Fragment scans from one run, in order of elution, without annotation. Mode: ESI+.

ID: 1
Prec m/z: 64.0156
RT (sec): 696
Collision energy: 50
mass/charge;Rel. Int.
45.9092;835
53.3398;800
57.0198;893
60.8739;999
62.0517;823

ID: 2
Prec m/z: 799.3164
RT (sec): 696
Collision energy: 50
mass/charge;Rel. Int.
92.0623;504
110.0713;999
226.1742;443
494.2867;526
551.6351;526
559.4204;460
601.3614;491

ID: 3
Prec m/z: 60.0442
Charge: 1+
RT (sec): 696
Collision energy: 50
mass/charge;Rel. Int.
42.0338;22
43.0178;374
60.0443;999

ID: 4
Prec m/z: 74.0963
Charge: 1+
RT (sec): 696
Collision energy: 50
mass/charge;Rel. Int.
46.0651;114
74.0964;999

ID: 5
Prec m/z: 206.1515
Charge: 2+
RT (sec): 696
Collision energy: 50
mass/charge;Rel. Int.
58.0651;369
59.0728;32
60.0807;110
70.0650;190
84.0806;439
98.0781;22
128.1066;44
130.0858;20
138.0911;61
183.1490;34
184.1568;74
206.1517;999
240.1696;25
241.1544;135

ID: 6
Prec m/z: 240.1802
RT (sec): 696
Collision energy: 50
mass/charge;Rel. Int.
56.9882;679
58.0649;999
58.9651;822
78.9981;663
96.9713;659

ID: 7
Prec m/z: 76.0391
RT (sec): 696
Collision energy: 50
mass/charge;Rel. Int.
43.0832;824
43.9710;915
51.3626;880
59.2445;794
67.3060;834
73.0539;775
76.0394;999

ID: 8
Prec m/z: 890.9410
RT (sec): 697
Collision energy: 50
mass/charge;Rel. Int.
1059.8016;619
1070.3202;675
1511.1715;767
2988.3987;999
5451.1362;891

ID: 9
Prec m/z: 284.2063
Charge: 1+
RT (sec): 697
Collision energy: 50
mass/charge;Rel. Int.
50.2973;816
68.3455;899
92.7637;885
147.9050;904
194.4298;854
201.4512;800
218.7924;999
228.4246;958
244.3579;938

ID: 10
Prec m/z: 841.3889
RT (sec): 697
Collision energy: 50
mass/charge;Rel. Int.
436.6193;999

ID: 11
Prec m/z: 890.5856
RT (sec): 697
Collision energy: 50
mass/charge;Rel. Int.
490.4187;867
824.6371;999

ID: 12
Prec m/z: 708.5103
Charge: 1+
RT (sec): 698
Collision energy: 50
mass/charge;Rel. Int.
145.9429;370
198.1025;333
251.8772;335
267.2253;404
327.0765;953
383.1410;623
439.2059;474
471.8145;345
495.2655;999
551.3226;736
622.5244;443

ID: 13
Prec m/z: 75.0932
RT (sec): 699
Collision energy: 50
mass/charge;Rel. Int.
45.4852;264
46.0650;624
47.0620;368
47.0684;999
62.6465;278

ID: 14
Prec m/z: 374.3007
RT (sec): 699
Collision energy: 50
mass/charge;Rel. Int.
90.4292;759
108.0823;799
127.3355;827
320.6516;878
328.3549;999

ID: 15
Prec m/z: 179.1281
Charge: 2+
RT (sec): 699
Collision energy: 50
mass/charge;Rel. Int.
67.0542;205
70.0649;435
84.0806;999
85.0646;201
92.0780;217
96.0809;93
147.6126;200
152.0704;364
169.0970;95
179.1283;529
183.1493;186
228.1705;469
229.1532;268
340.2234;135

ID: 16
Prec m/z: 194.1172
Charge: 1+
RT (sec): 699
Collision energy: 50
mass/charge;Rel. Int.
58.0652;284
107.0492;236
135.0440;999
194.1168;520

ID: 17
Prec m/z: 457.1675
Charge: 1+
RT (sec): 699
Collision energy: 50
mass/charge;Rel. Int.
58.0652;820
126.0249;356
127.0323;999
251.0426;425
310.1173;666

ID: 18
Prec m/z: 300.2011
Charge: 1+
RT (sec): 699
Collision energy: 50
mass/charge;Rel. Int.
66.5539;840
95.0612;999

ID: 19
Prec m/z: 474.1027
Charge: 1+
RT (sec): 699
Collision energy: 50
mass/charge;Rel. Int.
65.4336;578
72.4148;621
140.8761;615
169.3148;623
176.3625;639
184.0737;999
191.5659;572
221.8407;555
287.5024;514

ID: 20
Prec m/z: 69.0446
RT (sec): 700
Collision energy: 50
mass/charge;Rel. Int.
49.0930;109
69.0447;999

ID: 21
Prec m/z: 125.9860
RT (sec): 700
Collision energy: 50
mass/charge;Rel. Int.
40.5535;245
40.7307;244
41.3285;240
50.2916;240
55.4427;247
64.2840;272
84.9597;270
108.0444;999

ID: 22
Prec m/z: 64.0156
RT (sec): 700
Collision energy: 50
mass/charge;Rel. Int.
46.6714;999
60.6473;684

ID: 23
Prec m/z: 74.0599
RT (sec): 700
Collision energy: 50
mass/charge;Rel. Int.
46.0650;999
74.0601;47

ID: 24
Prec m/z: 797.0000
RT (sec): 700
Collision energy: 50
mass/charge;Rel. Int.
597.6633;999

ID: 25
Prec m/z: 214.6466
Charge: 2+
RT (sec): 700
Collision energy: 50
mass/charge;Rel. Int.
58.3543;581
60.8622;679
73.6041;632
95.1729;999
95.1845;565
97.7272;644
228.6813;571
241.0899;586

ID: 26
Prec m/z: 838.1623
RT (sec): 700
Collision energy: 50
mass/charge;Rel. Int.
539.4197;999
694.9200;938
812.9899;833

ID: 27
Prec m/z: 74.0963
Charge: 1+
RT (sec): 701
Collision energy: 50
mass/charge;Rel. Int.
46.0650;110
74.0963;999

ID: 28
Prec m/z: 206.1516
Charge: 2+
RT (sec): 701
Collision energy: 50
mass/charge;Rel. Int.
58.0650;348
59.0728;26
60.0807;99
70.0650;181
84.0807;338
85.0645;14
128.1068;36
138.0910;49
143.1542;16
183.1492;36
184.1569;71
195.1485;18
206.1518;999
241.1546;110

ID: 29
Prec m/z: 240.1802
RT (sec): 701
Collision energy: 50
mass/charge;Rel. Int.
58.0650;999
119.1209;572
168.6799;434

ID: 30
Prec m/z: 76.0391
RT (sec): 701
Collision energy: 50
mass/charge;Rel. Int.
40.8832;597
51.7205;698
57.5469;599
76.0395;999

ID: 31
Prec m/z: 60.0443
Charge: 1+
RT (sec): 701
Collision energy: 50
mass/charge;Rel. Int.
42.0336;26
43.0178;343
60.0443;999

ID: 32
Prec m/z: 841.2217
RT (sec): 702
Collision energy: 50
mass/charge;Rel. Int.
411.0427;871
414.6521;781
424.6912;831
425.4758;989
503.7260;927
542.2180;877
608.3417;764
626.0612;838
678.8675;921
692.8712;848
709.4084;760
710.8246;964
778.4058;827
831.5814;999

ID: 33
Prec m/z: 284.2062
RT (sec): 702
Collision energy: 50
mass/charge;Rel. Int.
60.0122;900
108.0674;999
155.0986;978
219.0543;849
255.0686;915

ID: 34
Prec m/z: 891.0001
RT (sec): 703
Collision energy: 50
mass/charge;Rel. Int.
515.5046;999
621.0009;896

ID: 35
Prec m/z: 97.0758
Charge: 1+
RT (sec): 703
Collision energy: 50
mass/charge;Rel. Int.
47.2725;69
97.0759;999

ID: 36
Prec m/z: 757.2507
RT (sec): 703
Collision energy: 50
mass/charge;Rel. Int.
91.9333;995
110.0715;891
122.8851;863
170.1839;860
378.1488;999

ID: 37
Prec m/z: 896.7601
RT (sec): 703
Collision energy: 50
mass/charge;Rel. Int.
110.0715;999
219.9983;398
366.1228;410
373.8104;418
665.6195;479
667.7059;437
856.0356;432

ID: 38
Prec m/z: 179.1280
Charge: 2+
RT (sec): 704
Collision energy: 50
mass/charge;Rel. Int.
60.0807;96
67.0542;231
70.0651;402
84.0807;999
85.0646;168
92.0781;186
124.0758;102
147.6124;272
152.0705;311
179.1285;477
183.1491;162
228.1707;418
229.1536;282
340.2234;164

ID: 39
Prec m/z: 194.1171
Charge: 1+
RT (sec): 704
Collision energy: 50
mass/charge;Rel. Int.
58.0652;350
107.0490;162
113.0346;82
135.0440;999
194.1177;696

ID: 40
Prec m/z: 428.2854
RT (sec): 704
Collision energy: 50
mass/charge;Rel. Int.
70.0653;999
71.1364;290
103.1469;311
411.3417;387
428.2873;544

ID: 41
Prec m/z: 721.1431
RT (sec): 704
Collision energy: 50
mass/charge;Rel. Int.
85.8898;999
173.3473;875
195.8625;982

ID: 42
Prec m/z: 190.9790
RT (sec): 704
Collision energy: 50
mass/charge;Rel. Int.
48.8052;999
70.1959;862
79.3032;882

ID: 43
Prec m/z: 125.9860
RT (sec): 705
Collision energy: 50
mass/charge;Rel. Int.
65.1765;209
67.4465;211
84.9602;244
108.0447;999

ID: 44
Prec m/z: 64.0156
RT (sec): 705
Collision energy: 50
mass/charge;Rel. Int.
41.4066;869
42.2640;999
42.5185;839
45.9458;962
46.2347;958
48.2643;896
49.3606;979
49.6988;938
49.9451;860
49.9996;875
51.4781;936
53.4724;844
54.4356;901
56.0713;941

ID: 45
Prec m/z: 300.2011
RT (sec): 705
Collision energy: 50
mass/charge;Rel. Int.
55.7697;999
61.5453;819
62.8597;841
107.6147;920
243.2659;919

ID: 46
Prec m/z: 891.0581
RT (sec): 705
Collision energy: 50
mass/charge;Rel. Int.
1031.5621;931
1106.1171;999
1157.1687;895
3528.3936;979

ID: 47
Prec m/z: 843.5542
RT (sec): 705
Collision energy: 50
mass/charge;Rel. Int.
90.8943;330
110.0714;999
133.0490;360
213.9385;352
232.7910;320
476.4469;345
725.4391;343

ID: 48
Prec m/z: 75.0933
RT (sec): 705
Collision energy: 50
mass/charge;Rel. Int.
41.8053;355
46.0649;999
47.0684;945
59.8101;373
59.8825;338
71.8965;304

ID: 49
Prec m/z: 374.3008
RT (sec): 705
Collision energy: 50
mass/charge;Rel. Int.
52.9269;909
128.9618;935
131.8225;999
156.1363;975
291.0937;894

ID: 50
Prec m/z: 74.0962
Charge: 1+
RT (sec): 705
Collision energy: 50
mass/charge;Rel. Int.
46.0650;112
74.0963;999

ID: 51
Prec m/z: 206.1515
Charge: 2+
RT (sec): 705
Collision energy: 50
mass/charge;Rel. Int.
58.0650;321
59.0729;28
60.0807;103
67.0541;16
70.0651;186
84.0806;355
128.1070;32
138.0912;47
183.1487;34
184.1564;67
195.1494;21
206.1518;999
240.1703;24
241.1546;129

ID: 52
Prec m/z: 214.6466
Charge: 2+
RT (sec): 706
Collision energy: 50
mass/charge;Rel. Int.
67.0542;342
70.0653;565
84.0807;999
90.0549;203
95.3278;195
110.0965;264
152.0701;257
228.1707;744
232.6548;206
263.4007;213
289.4783;205
294.2177;612
357.2515;322
399.4738;202

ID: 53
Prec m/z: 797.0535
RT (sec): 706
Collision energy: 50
mass/charge;Rel. Int.
933.7314;793
3640.9255;897
4494.9590;999
4620.1357;939

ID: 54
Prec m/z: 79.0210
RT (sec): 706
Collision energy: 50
mass/charge;Rel. Int.
59.4255;175
79.0209;999

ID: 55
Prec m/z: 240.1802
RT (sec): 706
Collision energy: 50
mass/charge;Rel. Int.
58.0653;999
60.6688;554
91.8493;508
192.6385;650

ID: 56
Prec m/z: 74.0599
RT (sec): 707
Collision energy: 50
mass/charge;Rel. Int.
46.0651;999
74.0600;48

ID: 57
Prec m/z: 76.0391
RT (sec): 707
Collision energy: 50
mass/charge;Rel. Int.
53.2519;862
63.9609;999

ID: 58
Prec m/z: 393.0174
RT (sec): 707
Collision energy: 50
mass/charge;Rel. Int.
119.9657;361
124.9381;361
142.9482;999
159.0294;376
181.0097;701
256.9801;515
322.2539;690

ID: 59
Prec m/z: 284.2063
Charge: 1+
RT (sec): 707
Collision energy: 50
mass/charge;Rel. Int.
64.6473;892
92.9102;871
98.5205;794
110.0204;796
129.8524;719
136.5875;999

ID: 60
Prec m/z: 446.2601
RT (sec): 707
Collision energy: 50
mass/charge;Rel. Int.
70.0651;999
77.8791;377
135.4444;325
141.5299;322
163.9982;353
168.5428;312

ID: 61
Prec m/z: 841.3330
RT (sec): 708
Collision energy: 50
mass/charge;Rel. Int.
858.5002;935
1037.9150;999

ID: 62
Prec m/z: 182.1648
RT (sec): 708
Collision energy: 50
mass/charge;Rel. Int.
139.1232;999

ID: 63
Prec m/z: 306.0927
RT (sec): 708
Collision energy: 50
mass/charge;Rel. Int.
52.9835;903
113.0291;760
148.0599;999
253.0364;818
267.8619;829

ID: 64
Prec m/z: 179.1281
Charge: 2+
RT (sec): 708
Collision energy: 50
mass/charge;Rel. Int.
60.0807;110
67.0542;223
70.0650;419
84.0807;999
85.0647;141
92.0781;188
147.6123;236
152.0705;323
169.0968;112
179.1284;463
183.1492;160
228.1705;374
229.1536;296
340.2228;127

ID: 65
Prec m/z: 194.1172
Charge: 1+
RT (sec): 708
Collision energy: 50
mass/charge;Rel. Int.
58.0650;374
107.0494;272
135.0438;999
194.1175;611

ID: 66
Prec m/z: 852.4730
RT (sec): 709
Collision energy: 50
mass/charge;Rel. Int.
91.0582;642
110.0712;999
788.5382;624

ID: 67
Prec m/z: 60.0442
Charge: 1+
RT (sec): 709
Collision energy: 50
mass/charge;Rel. Int.
42.0337;19
43.0178;353
60.0443;999

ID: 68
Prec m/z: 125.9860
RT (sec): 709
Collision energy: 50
mass/charge;Rel. Int.
78.0945;266
84.9598;340
108.0446;999

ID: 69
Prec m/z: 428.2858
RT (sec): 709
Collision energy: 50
mass/charge;Rel. Int.
70.0650;999
84.0809;472
272.9694;399
428.2886;984

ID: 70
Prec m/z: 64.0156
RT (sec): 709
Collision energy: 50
mass/charge;Rel. Int.
41.6842;861
43.6045;852
44.1008;914
44.5555;976
46.1379;933
49.4500;936
53.4423;910
53.6576;999
55.1895;977
56.1383;904
59.5569;988
59.8579;913
61.0833;948
61.9779;941

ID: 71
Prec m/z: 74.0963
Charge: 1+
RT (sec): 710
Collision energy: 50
mass/charge;Rel. Int.
46.0650;103
74.0963;999

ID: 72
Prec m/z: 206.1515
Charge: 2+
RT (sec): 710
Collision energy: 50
mass/charge;Rel. Int.
58.0650;298
59.0729;27
60.0807;86
70.0650;157
84.0807;309
98.0965;15
128.1070;34
138.0909;40
183.1498;32
184.1571;53
195.1496;15
206.1518;999
240.1706;16
241.1545;111

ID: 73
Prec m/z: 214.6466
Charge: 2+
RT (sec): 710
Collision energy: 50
mass/charge;Rel. Int.
58.0652;144
67.0544;418
70.0652;693
84.0807;999
90.0552;403
92.0782;224
147.6129;208
152.0706;390
183.1485;209
214.6468;214
228.1702;488
294.2187;430
322.2128;213
357.2495;262

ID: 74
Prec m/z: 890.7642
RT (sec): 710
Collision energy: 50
mass/charge;Rel. Int.
426.8742;875
490.5251;999

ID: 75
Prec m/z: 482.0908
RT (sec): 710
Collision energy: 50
mass/charge;Rel. Int.
109.1112;769
137.0458;999
173.0009;805
307.0829;827

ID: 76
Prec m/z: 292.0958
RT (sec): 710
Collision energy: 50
mass/charge;Rel. Int.
73.0615;327
82.0650;371
84.9728;358
87.0607;319
109.0760;999
111.0556;429
153.0652;416
160.9107;339
168.1494;528
228.2457;312

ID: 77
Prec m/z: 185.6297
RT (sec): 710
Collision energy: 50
mass/charge;Rel. Int.
58.0651;609
72.0804;360
84.0810;999
100.9670;910
113.9563;307
156.9964;360

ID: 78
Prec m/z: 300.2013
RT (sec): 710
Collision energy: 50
mass/charge;Rel. Int.
83.0751;774
101.1094;999
113.0859;771
173.0293;785
224.9907;815

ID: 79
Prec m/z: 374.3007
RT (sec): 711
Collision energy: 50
mass/charge;Rel. Int.
64.3841;935
85.5828;883
92.3342;840
118.2154;921
145.7276;879
217.2324;999

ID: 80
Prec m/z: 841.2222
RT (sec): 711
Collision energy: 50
mass/charge;Rel. Int.
693.0943;999

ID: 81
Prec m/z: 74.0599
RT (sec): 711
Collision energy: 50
mass/charge;Rel. Int.
46.0650;999
74.0605;78

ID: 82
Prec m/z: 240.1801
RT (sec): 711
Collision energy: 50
mass/charge;Rel. Int.
80.1225;900
109.7042;999

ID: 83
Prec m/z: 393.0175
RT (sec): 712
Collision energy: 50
mass/charge;Rel. Int.
142.9481;699
159.0295;472
181.0093;999
271.2002;497
276.1644;464
322.2549;564
350.4138;522

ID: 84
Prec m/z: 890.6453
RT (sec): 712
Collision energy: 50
mass/charge;Rel. Int.
873.1912;999
883.7864;954

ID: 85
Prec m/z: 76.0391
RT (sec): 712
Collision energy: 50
mass/charge;Rel. Int.
68.6801;777
69.4960;894
76.0394;999

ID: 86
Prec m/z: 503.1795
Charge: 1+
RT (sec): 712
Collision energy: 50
mass/charge;Rel. Int.
55.0318;865
62.4311;928
63.2986;848
140.3910;999
208.4255;905
231.6948;918
336.1006;988

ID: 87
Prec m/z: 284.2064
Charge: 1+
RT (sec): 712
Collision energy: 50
mass/charge;Rel. Int.
53.8825;811
54.2548;905
60.5033;999
60.6854;800
64.1948;809
65.7821;846
68.8063;873
136.4504;809
227.3754;828

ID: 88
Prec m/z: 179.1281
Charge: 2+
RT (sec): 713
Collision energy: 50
mass/charge;Rel. Int.
67.0542;251
70.0651;402
84.0807;999
85.0647;195
92.0781;146
96.0807;104
124.0756;108
147.6123;272
152.0705;315
179.1286;507
183.1493;173
228.1703;426
229.1540;324
340.2226;124

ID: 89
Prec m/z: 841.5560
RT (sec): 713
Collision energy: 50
mass/charge;Rel. Int.
463.5868;999

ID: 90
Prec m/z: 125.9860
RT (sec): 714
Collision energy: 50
mass/charge;Rel. Int.
53.0761;201
66.8870;250
80.0495;225
108.0446;999

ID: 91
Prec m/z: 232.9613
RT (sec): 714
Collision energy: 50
mass/charge;Rel. Int.
97.0285;999
97.0361;350
111.9841;317
169.0611;344

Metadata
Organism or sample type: Homo sapiens (uninfected)
Acquired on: Thermo Orbitrap Exploris 240
Dose: 41 µM
Health: uninfected
Material: red blood cells
Time: 8 h
This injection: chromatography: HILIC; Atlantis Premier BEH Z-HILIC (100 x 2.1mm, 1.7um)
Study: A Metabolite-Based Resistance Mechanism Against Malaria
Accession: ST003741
